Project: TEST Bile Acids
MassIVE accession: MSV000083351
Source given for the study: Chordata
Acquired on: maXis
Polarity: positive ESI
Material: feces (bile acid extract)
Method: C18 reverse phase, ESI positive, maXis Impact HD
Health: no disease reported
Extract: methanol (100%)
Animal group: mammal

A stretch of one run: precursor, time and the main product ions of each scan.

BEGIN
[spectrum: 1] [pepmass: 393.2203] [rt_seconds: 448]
# m/z,relative abundance %
165.0357,10.5
174.9901,13.3
189.0059,8.0
257.0850,8.6
269.0829,9.6
271.0957,8.1
283.0982,7.8
305.1236,8.8
307.1352,19.8
309.1496,28.7
311.1676,24.0
325.1458,40.9
326.1451,7.7
327.1617,91.0
328.1653,20.8
329.1776,44.8
346.1938,10.4
347.1882,100.0
348.1921,13.8
365.2013,36.4
366.1992,7.6
367.2010,7.7
END

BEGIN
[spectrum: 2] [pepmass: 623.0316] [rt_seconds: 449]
# m/z,relative abundance %
287.9484,4.2
289.9444,7.0
291.9391,5.8
331.9538,13.1
333.9492,4.6
351.9591,9.9
353.9550,4.4
391.9751,4.2
393.9701,23.4
413.9763,17.0
415.9732,12.1
455.9870,22.7
457.9816,6.3
475.9934,23.2
477.9908,37.5
478.9885,5.0
540.0063,100.0
541.0093,12.6
558.0170,31.1
623.0317,91.2
END

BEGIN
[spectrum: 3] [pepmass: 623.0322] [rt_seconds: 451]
# m/z,relative abundance %
125.9929,4.5
289.9438,7.4
290.9268,4.2
329.9572,4.4
331.9545,14.3
351.9612,8.9
353.9548,5.5
373.9639,7.2
393.9701,24.1
395.9701,4.5
413.9764,16.8
415.9732,12.8
455.9869,20.3
457.9836,8.0
475.9930,21.3
477.9905,41.2
478.9856,5.4
540.0067,100.0
541.0087,12.0
558.0167,35.3
559.0225,4.5
623.0331,98.0
END

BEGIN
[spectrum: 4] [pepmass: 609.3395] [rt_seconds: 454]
# m/z,relative abundance %
147.0015,1.4
214.0387,1.3
250.1822,4.0
267.1038,1.3
270.1083,1.3
301.7968,1.3
327.2247,8.3
373.2028,1.4
609.3382,100.0
END

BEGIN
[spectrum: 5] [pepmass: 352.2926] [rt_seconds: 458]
# m/z,relative abundance %
95.0840,6.2
125.0001,11.8
184.0721,100.0
185.0787,13.0
217.0875,5.3
236.2384,17.9
264.2698,45.3
265.2746,12.1
END

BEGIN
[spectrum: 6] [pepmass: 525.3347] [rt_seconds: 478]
# m/z,relative abundance %
104.1058,7.3
134.0338,4.1
184.0751,14.6
291.1306,4.4
325.1567,4.2
467.2785,5.3
522.5984,12.5
523.6089,10.1
525.3320,100.0
END

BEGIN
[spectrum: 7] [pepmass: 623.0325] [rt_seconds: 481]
# m/z,relative abundance %
125.9922,4.2
287.9484,4.3
289.9445,6.5
291.9376,4.4
331.9534,12.9
333.9496,5.9
351.9601,9.7
373.9658,4.1
393.9705,22.0
413.9771,17.0
415.9725,13.3
455.9882,20.4
457.9844,6.6
475.9928,21.4
477.9902,39.5
478.9888,4.7
540.0064,100.0
541.0095,13.5
558.0171,31.9
559.0198,4.7
623.0332,95.2
END

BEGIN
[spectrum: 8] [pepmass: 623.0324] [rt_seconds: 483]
# m/z,relative abundance %
287.9477,5.3
289.9431,7.6
290.9280,4.5
329.9620,4.3
331.9544,12.0
351.9611,8.7
353.9555,5.7
373.9645,4.2
393.9703,23.9
395.9660,6.1
413.9768,14.1
415.9739,14.0
455.9878,21.6
457.9833,5.9
475.9939,23.9
477.9899,39.2
478.9908,4.3
540.0073,97.6
541.0098,12.1
558.0175,30.5
559.0198,5.0
623.0328,100.0
END

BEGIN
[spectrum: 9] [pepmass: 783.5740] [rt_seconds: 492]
# m/z,relative abundance %
184.0722,9.6
281.1851,4.8
301.1363,8.1
393.2981,100.0
394.2996,27.3
395.3005,6.3
413.2678,52.8
414.2741,14.0
END

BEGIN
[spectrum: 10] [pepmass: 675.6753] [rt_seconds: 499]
# m/z,relative abundance %
95.0849,8.2
100.0750,7.0
114.0927,10.5
124.1133,5.6
125.0037,7.2
128.1106,5.7
135.1183,9.1
149.1318,7.7
184.0724,100.0
185.0777,8.4
303.3074,9.1
338.3434,14.5
340.3520,7.0
END

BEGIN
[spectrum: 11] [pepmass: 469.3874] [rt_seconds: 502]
# m/z,relative abundance %
137.0575,3.7
147.0870,4.1
212.2408,22.5
215.0044,3.7
217.1244,3.9
230.2514,6.6
252.0880,3.8
283.2517,5.0
284.2703,4.0
469.3867,100.0
END

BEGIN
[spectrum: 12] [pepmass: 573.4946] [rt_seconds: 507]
# m/z,relative abundance %
231.1950,8.1
314.3301,5.3
337.1710,4.3
365.9767,5.5
559.3731,4.6
571.4512,32.4
573.4972,100.0
END

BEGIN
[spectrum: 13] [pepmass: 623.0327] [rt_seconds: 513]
# m/z,relative abundance %
287.9480,6.4
289.9447,6.6
290.9289,4.7
331.9545,11.5
333.9491,5.4
351.9616,7.6
353.9547,4.7
393.9710,24.2
395.9640,4.5
413.9765,16.4
415.9719,14.2
455.9882,19.4
457.9835,6.5
475.9945,20.4
477.9890,37.8
478.9886,4.1
540.0068,100.0
541.0091,11.4
558.0168,31.6
623.0330,93.0
END

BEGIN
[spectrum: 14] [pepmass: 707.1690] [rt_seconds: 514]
# m/z,relative abundance %
184.0732,100.0
185.0763,13.0
285.0141,4.7
301.0564,4.8
357.0643,6.3
707.1725,21.6
END

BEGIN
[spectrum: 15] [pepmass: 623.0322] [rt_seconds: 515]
# m/z,relative abundance %
287.9482,4.8
289.9424,5.5
331.9543,10.5
333.9518,4.0
351.9604,8.7
353.9569,4.2
393.9698,21.0
395.9680,3.9
413.9772,12.4
415.9734,14.7
455.9875,18.8
457.9828,4.8
475.9937,20.7
477.9903,40.2
478.9936,5.3
540.0069,97.2
541.0101,13.1
558.0176,31.1
559.0187,4.1
623.0325,100.0
END

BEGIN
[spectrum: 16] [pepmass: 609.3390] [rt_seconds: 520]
# m/z,relative abundance %
170.1207,1.3
607.3195,1.1
607.4437,1.6
609.3397,100.0
END

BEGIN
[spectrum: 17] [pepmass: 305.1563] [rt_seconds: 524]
# m/z,relative abundance %
212.2398,5.5
213.0557,7.3
241.1542,5.5
288.1081,5.6
305.1573,100.0
END

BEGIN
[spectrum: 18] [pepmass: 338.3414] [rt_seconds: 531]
# m/z,relative abundance %
95.0869,51.3
100.0784,38.7
102.0916,89.6
107.0875,100.0
109.1026,64.9
111.0821,64.4
114.0912,47.6
128.1065,68.6
135.1203,64.4
156.1375,40.3
158.1566,62.8
163.1506,56.5
169.0480,37.7
195.0557,40.3
196.9826,45.0
198.9355,39.3
200.2086,35.1
212.2028,54.4
256.2657,60.2
303.3050,45.6
336.1927,48.2
338.3366,50.8
END

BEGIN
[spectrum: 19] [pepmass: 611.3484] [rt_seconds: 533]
# m/z,relative abundance %
103.0767,5.4
119.0828,6.3
123.0770,5.2
197.0748,5.3
201.1694,6.6
240.0933,5.9
281.2148,5.4
313.1818,75.9
314.1841,23.8
315.1785,8.6
326.9985,5.0
450.2148,5.3
469.3336,8.0
553.3869,39.4
554.3874,15.3
609.3411,100.0
611.3450,9.9
END

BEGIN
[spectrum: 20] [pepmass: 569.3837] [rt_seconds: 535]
# m/z,relative abundance %
109.0976,1.8
132.9960,1.8
181.0643,2.0
251.2003,2.6
282.2805,2.2
283.3005,2.2
299.0795,1.8
311.3079,2.3
312.3238,2.4
387.2266,1.9
401.1888,4.0
567.4532,3.1
569.3845,100.0
END

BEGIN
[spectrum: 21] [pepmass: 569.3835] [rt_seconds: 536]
# m/z,relative abundance %
147.0244,3.9
211.0888,4.8
226.2536,4.0
227.0861,4.1
264.2552,5.3
299.3053,5.4
310.3050,5.2
311.3132,17.2
399.2506,4.6
566.6243,5.8
567.4201,4.3
569.3857,100.0
END

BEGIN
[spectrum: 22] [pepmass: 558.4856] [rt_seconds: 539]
# m/z,relative abundance %
280.2659,3.2
282.2776,3.2
558.4816,100.0
END

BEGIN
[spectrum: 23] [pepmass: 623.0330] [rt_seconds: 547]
# m/z,relative abundance %
287.9486,4.2
289.9439,6.7
331.9532,8.7
351.9608,8.8
353.9563,4.1
393.9711,20.4
413.9767,12.4
415.9728,12.7
455.9875,20.6
457.9820,5.3
475.9944,18.8
477.9881,35.2
478.9922,4.1
540.0067,91.3
541.0093,12.3
558.0176,33.3
559.0225,4.1
623.0320,100.0
END

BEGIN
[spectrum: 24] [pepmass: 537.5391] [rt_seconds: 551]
# m/z,relative abundance %
95.0897,4.9
245.1157,4.7
256.2660,15.4
264.2677,4.8
281.2988,17.9
282.2795,100.0
283.2859,27.4
284.2847,7.0
285.3296,4.7
299.3048,14.7
311.2956,6.8
314.9054,4.9
381.8031,4.9
477.4009,4.7
535.2460,6.2
535.4056,4.6
537.5424,5.0
END

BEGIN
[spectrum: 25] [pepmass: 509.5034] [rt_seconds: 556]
# m/z,relative abundance %
226.2171,38.2
227.2192,6.0
253.2666,18.8
254.2470,100.0
255.2514,16.0
256.2650,4.6
271.2788,7.7
281.2950,16.1
282.2809,80.7
283.2796,18.8
284.2947,5.1
299.3026,11.6
300.3018,4.1
310.3095,17.6
311.3157,4.3
END

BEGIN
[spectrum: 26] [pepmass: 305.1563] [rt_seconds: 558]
# m/z,relative abundance %
189.0453,4.6
204.1074,4.3
244.0928,3.8
303.1385,4.1
305.1582,100.0
END

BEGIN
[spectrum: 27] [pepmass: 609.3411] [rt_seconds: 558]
# m/z,relative abundance %
95.0896,5.2
310.3143,28.6
311.3152,11.3
323.3052,11.7
324.2932,31.8
327.3384,5.1
341.3173,9.7
437.2002,4.9
439.1983,6.6
485.3463,5.2
531.3883,7.9
607.3908,5.1
607.5271,7.3
609.3400,100.0
END

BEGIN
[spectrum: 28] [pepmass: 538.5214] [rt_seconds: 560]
# m/z,relative abundance %
252.2663,13.0
264.2692,100.0
265.2721,20.0
282.2807,29.6
283.2819,6.6
END

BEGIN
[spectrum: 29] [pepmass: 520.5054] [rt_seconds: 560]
# m/z,relative abundance %
252.2661,14.8
264.2683,100.0
265.2709,16.7
282.2769,15.6
END

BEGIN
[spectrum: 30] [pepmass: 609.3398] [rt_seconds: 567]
# m/z,relative abundance %
177.1225,3.9
310.3097,3.5
323.3043,4.1
373.1940,4.2
606.4215,4.8
606.5372,3.6
607.4257,5.2
607.4921,3.5
609.3422,100.0
END

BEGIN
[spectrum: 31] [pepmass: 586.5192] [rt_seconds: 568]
# m/z,relative abundance %
145.1011,12.0
165.9288,13.5
277.2728,11.3
279.0591,11.2
281.2827,14.5
331.9808,11.8
349.9746,13.2
405.1318,14.7
526.9861,11.2
558.0181,58.0
583.4968,47.0
584.4935,36.0
586.5195,100.0
END

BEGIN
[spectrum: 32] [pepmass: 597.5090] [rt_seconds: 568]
# m/z,relative abundance %
98.1043,5.5
311.2914,7.6
312.3250,13.5
359.1457,5.7
481.0412,5.3
595.4926,6.8
597.5073,100.0
END

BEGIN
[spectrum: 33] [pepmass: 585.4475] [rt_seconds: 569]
# m/z,relative abundance %
109.1038,4.6
161.0963,6.1
175.0691,4.4
193.1586,4.4
248.1831,4.5
254.2946,4.6
264.2734,5.9
282.2776,9.9
299.3129,4.5
308.2904,6.8
327.3473,7.1
394.9748,7.0
489.5230,4.6
527.3951,5.2
529.3881,6.4
534.5314,7.6
535.5331,6.1
558.0175,12.1
565.5357,6.1
583.4360,7.6
583.4856,35.5
585.4507,100.0
END

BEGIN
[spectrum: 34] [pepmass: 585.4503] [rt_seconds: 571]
# m/z,relative abundance %
107.0799,3.7
119.0844,2.8
123.9993,2.7
236.2401,3.4
255.2840,3.5
264.2690,14.9
265.2917,3.2
280.2672,3.2
282.2796,5.8
289.1557,3.1
308.3224,2.8
333.1658,5.3
471.3492,3.0
501.3802,3.0
519.5390,2.5
529.3895,5.5
534.5205,3.7
544.9744,2.6
558.0131,5.8
565.5366,3.4
583.4815,6.8
585.4478,100.0
END

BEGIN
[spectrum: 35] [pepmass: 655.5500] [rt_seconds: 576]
# m/z,relative abundance %
253.2726,6.1
257.2539,5.1
264.2718,5.2
539.4150,6.8
653.5475,13.2
655.5518,100.0
END

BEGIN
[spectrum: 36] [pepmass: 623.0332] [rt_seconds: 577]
# m/z,relative abundance %
125.9922,6.1
204.9764,4.1
287.9479,5.8
289.9425,7.4
331.9559,15.6
351.9615,7.8
373.9627,4.6
391.9742,4.4
393.9720,25.7
395.9635,4.2
413.9756,16.1
415.9749,17.0
455.9872,19.2
457.9838,5.4
475.9912,23.2
477.9905,41.6
478.9867,4.0
540.0082,100.0
541.0073,10.0
558.0181,31.5
559.0179,5.2
623.0328,94.8
END

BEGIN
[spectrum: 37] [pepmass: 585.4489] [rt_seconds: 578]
# m/z,relative abundance %
123.0220,5.7
177.1283,4.7
207.1099,4.1
520.2534,4.2
529.3808,11.4
558.0190,4.8
583.4415,9.7
583.4910,4.1
583.5666,4.1
585.4511,100.0
END

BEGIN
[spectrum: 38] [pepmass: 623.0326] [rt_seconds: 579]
# m/z,relative abundance %
287.9489,6.0
289.9442,8.3
291.9431,4.1
329.9580,4.4
331.9536,9.3
351.9616,7.6
352.9463,3.8
353.9513,6.4
393.9717,22.6
395.9642,4.7
413.9784,11.8
415.9713,14.3
455.9872,20.5
457.9840,4.2
475.9951,22.5
477.9898,51.1
478.9883,4.5
540.0065,95.2
541.0082,14.5
558.0178,33.4
623.0319,100.0
END

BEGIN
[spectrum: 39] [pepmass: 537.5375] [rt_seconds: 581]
# m/z,relative abundance %
153.1348,5.6
247.0420,5.6
256.2613,10.0
262.9936,5.6
280.2670,33.5
281.2656,6.6
281.2928,12.9
282.2801,100.0
283.2809,29.0
284.2935,6.6
297.2864,6.6
299.2977,9.4
309.1078,5.4
309.2926,6.6
311.2919,11.7
351.1154,5.6
END

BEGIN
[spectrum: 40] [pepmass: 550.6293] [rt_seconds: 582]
# m/z,relative abundance %
104.9923,4.6
117.9877,4.3
239.0925,7.5
287.1583,4.2
296.3215,5.1
298.3375,4.6
550.6279,100.0
END

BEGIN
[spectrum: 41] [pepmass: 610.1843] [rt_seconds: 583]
# m/z,relative abundance %
167.0548,51.1
239.0960,72.1
240.0977,13.7
267.0005,8.9
268.9774,12.3
281.0519,11.2
285.0101,68.3
286.0100,8.2
287.0118,14.8
299.0620,71.3
300.0616,19.4
301.0621,12.9
303.0197,31.3
355.0709,100.0
356.0695,41.6
357.0688,24.2
373.0758,20.2
400.9901,8.3
415.0411,8.9
418.9980,22.3
419.9889,13.5
420.9851,7.9
END

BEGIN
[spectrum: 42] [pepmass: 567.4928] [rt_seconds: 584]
# m/z,relative abundance %
95.0864,4.2
113.0654,3.3
196.1267,5.5
197.0868,3.4
266.2871,4.7
282.2793,21.2
283.2864,3.8
288.0903,3.4
310.3099,33.9
311.3140,4.0
312.3267,4.0
327.3405,4.3
328.3396,3.5
564.6036,8.1
565.4964,4.3
565.6355,3.8
567.4936,100.0
END

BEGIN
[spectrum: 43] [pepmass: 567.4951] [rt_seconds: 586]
# m/z,relative abundance %
132.9901,2.0
168.0977,2.0
175.9541,2.1
226.9476,2.5
264.2697,2.3
282.2811,13.3
284.2936,2.9
309.3272,3.3
310.3101,14.6
311.3169,5.0
327.3340,4.5
328.3321,2.1
421.2711,2.0
564.6089,2.3
565.3577,2.2
565.4756,4.6
567.4964,100.0
END

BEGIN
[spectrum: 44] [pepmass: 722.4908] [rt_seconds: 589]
# m/z,relative abundance %
439.2026,5.6
495.2655,30.4
496.2678,8.0
551.3287,30.3
552.3308,11.4
607.3905,21.4
608.3953,9.8
663.4536,13.0
664.4575,6.3
685.4348,100.0
686.4399,5.5
END

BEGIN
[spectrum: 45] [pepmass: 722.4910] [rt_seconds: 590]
# m/z,relative abundance %
439.2051,5.5
495.2653,29.8
496.2702,10.4
551.3276,34.6
552.3309,10.6
607.3901,21.7
608.3939,9.4
663.4517,10.9
685.4350,100.0
686.4366,6.3
END

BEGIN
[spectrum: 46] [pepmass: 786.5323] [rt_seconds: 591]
# m/z,relative abundance %
124.0868,100.0
125.0828,17.0
495.2651,12.2
496.2750,6.1
551.3317,20.0
552.3340,7.8
607.3898,14.5
608.3928,6.1
663.4393,6.4
END

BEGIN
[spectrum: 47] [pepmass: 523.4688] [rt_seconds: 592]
# m/z,relative abundance %
181.0830,3.1
367.1565,2.6
507.4167,3.3
523.4701,100.0
END

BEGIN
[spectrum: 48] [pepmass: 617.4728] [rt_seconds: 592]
# m/z,relative abundance %
477.9890,5.3
540.0067,9.7
558.0101,5.3
559.5165,100.0
560.5201,26.1
561.5173,6.0
END

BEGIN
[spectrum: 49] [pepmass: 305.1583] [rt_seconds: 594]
# m/z,relative abundance %
192.0842,5.8
212.2374,24.3
303.1825,4.9
305.1576,100.0
END

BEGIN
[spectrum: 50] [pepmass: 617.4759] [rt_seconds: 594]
# m/z,relative abundance %
271.9651,4.4
290.1852,4.3
331.9544,4.8
393.9783,9.7
413.9751,7.9
457.9832,5.6
477.9970,6.3
540.0029,30.8
558.0081,10.2
559.5170,100.0
560.5206,53.3
561.5257,12.9
614.5404,6.8
614.6133,4.7
615.4697,7.3
615.5117,6.1
615.5765,14.2
END

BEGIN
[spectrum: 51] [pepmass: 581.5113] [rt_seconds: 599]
# m/z,relative abundance %
357.1436,3.2
579.3620,2.6
579.4971,10.8
581.5121,100.0
END

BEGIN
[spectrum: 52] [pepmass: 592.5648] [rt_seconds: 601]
# m/z,relative abundance %
114.0179,5.8
208.1586,5.5
250.2496,11.5
251.2537,13.7
262.2518,100.0
263.2565,28.8
264.2717,5.4
280.2604,15.7
310.3091,16.2
589.4260,11.0
END

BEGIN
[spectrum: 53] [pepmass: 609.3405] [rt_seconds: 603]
# m/z,relative abundance %
179.0663,4.4
320.1785,4.3
403.0414,5.5
606.5049,5.4
607.3949,9.3
609.3402,100.0
END

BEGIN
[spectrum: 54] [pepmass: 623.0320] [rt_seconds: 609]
# m/z,relative abundance %
125.9921,4.9
269.9370,5.8
289.9432,5.0
329.9584,4.8
331.9525,13.1
351.9653,10.3
353.9579,6.0
373.9655,8.6
393.9709,20.2
395.9681,4.7
413.9762,13.7
415.9712,19.5
455.9867,20.0
457.9820,8.5
475.9906,22.8
477.9863,38.4
478.9904,4.5
540.0072,100.0
541.0144,13.4
558.0159,31.4
559.0140,4.1
623.0320,87.1
END

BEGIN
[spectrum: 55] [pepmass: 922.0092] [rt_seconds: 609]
# m/z,relative abundance %
257.0017,3.5
355.0717,6.8
789.9918,11.9
922.0140,100.0
END

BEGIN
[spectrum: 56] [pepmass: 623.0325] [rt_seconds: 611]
# m/z,relative abundance %
269.9339,4.9
289.9404,7.0
290.9245,5.5
291.9396,6.2
309.9507,7.6
329.9551,6.5
331.9547,12.3
351.9637,11.4
353.9530,4.8
393.9715,24.8
413.9753,14.2
415.9778,17.1
455.9861,17.6
457.9930,7.0
475.9944,22.4
477.9911,31.8
478.9786,5.1
540.0081,100.0
541.0060,12.0
558.0167,31.9
621.4178,5.2
623.0312,89.4
END

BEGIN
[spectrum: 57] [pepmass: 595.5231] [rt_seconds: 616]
# m/z,relative abundance %
150.9905,5.8
172.9786,5.0
282.2732,4.6
310.3098,8.4
311.3086,6.5
593.4155,4.8
593.5013,23.2
595.5266,100.0
END

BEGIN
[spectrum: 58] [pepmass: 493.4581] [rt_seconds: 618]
# m/z,relative abundance %
212.2334,5.4
311.2864,5.8
380.2150,5.6
493.4577,100.0
END

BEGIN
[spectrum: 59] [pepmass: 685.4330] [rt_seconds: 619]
# m/z,relative abundance %
202.9647,5.5
207.0620,5.5
239.0935,5.5
359.0305,5.8
381.2805,5.5
401.2432,6.4
405.3342,5.2
485.3777,5.1
617.5195,8.3
683.5845,32.1
685.4382,100.0
END

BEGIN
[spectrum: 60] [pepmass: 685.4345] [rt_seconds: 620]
# m/z,relative abundance %
184.9844,5.8
241.0446,6.0
241.0946,7.3
300.2680,5.8
360.0285,6.0
425.2552,7.7
435.2472,5.4
625.4381,5.9
683.5834,18.8
685.4369,100.0
END

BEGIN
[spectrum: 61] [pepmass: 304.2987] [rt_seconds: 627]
# m/z,relative abundance %
212.2391,51.5
213.2472,17.3
218.1679,18.0
233.2116,17.0
255.1633,19.3
304.3016,100.0
END

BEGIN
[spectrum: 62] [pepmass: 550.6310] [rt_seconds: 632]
# m/z,relative abundance %
209.0950,4.5
247.2032,4.9
288.1539,4.8
298.3447,4.8
405.1870,4.6
547.3669,5.1
550.6293,100.0
END

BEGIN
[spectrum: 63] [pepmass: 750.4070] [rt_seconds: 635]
# m/z,relative abundance %
709.3788,100.0
710.3820,40.2
711.3800,45.3
712.3810,17.2
713.3912,4.2
END
